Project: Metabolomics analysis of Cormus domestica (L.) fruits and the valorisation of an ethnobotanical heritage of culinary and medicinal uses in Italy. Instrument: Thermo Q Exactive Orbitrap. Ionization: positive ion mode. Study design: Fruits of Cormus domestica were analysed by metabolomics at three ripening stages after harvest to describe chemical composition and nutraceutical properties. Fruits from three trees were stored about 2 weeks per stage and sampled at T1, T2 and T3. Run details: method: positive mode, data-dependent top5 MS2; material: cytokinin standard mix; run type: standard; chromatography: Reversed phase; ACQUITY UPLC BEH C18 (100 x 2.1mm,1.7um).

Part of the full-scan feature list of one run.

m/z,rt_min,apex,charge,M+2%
307.2249,9.55,2.1e5,-,-
339.2505,9.56,7.9e5,-,-
339.2141,9.56,5.0e5,-,-
299.2196,9.56,4.0e5,-,-
333.2031,9.56,2.6e5,-,-
127.0749,9.56,2.5e5,-,-
332.3310,9.57,1.2e6,-,-
378.2484,9.59,8.7e5,-,-
257.1357,9.59,1.9e5,-,-
332.2582,9.60,1.1e6,-,-
399.1778,9.60,6.3e5,-,-
395.2402,9.60,3.0e5,-,-
143.0357,9.60,2.2e5,-,-
182.0414,9.60,2.2e5,-,-
135.0231,9.60,1.8e5,-,-
167.0674,9.60,1.8e5,-,-
291.1930,9.61,1.4e6,-,-
271.2266,9.63,8.9e5,-,-
144.1381,9.63,2.1e5,-,-
235.1302,9.63,1.7e5,-,-
247.2266,9.64,2.5e5,-,-
281.1359,9.64,2.1e5,-,-
127.0750,9.65,2.4e5,-,-
86.0599,9.65,2.1e5,-,-
167.0128,9.65,1.7e5,-,-
275.1980,9.67,8.9e5,-,-
303.1932,9.67,2.0e5,-,-
297.2040,9.68,3.3e5,-,-
297.1672,9.68,1.9e5,-,-
116.9719,9.68,1.8e5,-,-
90.0913,9.68,1.7e5,-,-
281.1875,9.69,1.1e6,-,-
265.1409,9.69,1.7e5,-,-
235.1667,9.71,9.6e5,-,-
295.1520,9.71,1.9e5,-,-
326.3780,9.72,1.3e6,-,-
265.1773,9.72,1.2e6,-,-
425.2871,9.72,7.0e5,-,-
320.2560,9.72,2.5e5,-,-
329.2085,9.72,2.5e5,-,-
